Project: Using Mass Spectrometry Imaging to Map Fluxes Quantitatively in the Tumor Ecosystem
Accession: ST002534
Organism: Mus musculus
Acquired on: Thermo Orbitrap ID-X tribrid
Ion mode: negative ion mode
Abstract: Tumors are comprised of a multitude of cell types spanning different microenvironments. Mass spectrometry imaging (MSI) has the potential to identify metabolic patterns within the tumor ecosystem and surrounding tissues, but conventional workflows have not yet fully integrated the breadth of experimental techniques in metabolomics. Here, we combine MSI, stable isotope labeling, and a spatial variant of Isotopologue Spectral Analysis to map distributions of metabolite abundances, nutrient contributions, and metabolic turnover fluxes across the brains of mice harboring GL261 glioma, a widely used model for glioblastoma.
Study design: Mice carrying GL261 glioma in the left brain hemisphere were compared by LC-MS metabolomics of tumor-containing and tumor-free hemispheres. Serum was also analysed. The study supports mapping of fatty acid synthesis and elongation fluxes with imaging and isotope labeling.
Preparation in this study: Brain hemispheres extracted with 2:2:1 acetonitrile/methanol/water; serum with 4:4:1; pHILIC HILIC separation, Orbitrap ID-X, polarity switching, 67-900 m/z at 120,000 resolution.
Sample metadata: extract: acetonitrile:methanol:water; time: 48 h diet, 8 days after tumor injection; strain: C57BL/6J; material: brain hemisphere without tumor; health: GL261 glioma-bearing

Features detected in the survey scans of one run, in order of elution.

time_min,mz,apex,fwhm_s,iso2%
12.94,113.036,1.7e3,84,-
12.97,494.844,2.9e3,12,-
12.97,75.009,2.9e3,10,-
12.97,235.954,2.1e3,20,-
12.97,162.982,1.9e3,20,-
13.00,416.867,1.4e4,14,-
13.00,188.939,8.3e3,10,-
13.00,162.960,7.4e3,10,-
13.00,516.826,2.5e3,8,-
13.00,124.040,2.3e3,10,-
13.00,94.001,1.9e3,63,-
13.03,166.957,2.7e4,8,-
13.03,100.985,9.6e3,8,-
13.03,438.849,7.3e3,12,-
13.03,94.993,6.4e3,49,-
13.03,107.934,5.8e3,49,-
13.03,460.830,5.1e3,10,-
13.03,75.962,4.0e3,8,-
13.03,636.795,3.3e3,10,-
13.03,127.897,2.5e3,98,-
13.03,403.849,2.3e3,10,-
13.03,179.056,2.3e3,35,-
13.03,392.858,2.2e3,8,-
13.03,87.003,1.9e3,16,-
13.03,658.775,1.8e3,21,-
13.07,162.959,2.6e4,17,-
13.07,184.968,9.7e3,10,-
13.07,99.926,9.1e3,8,-
13.07,173.496,5.1e3,12,-
13.07,117.929,4.8e3,19,-
13.07,157.123,4.5e3,14,-
13.07,91.040,3.2e3,12,-
13.07,154.947,2.9e3,21,-
13.07,121.029,2.8e3,10,-
13.07,335.876,2.6e3,10,-
13.07,142.051,2.4e3,49,-
13.07,544.813,2.4e3,8,-
13.07,74.025,2.3e3,60,-
13.07,74.991,2.1e3,21,-
13.07,116.072,2.1e3,73,-
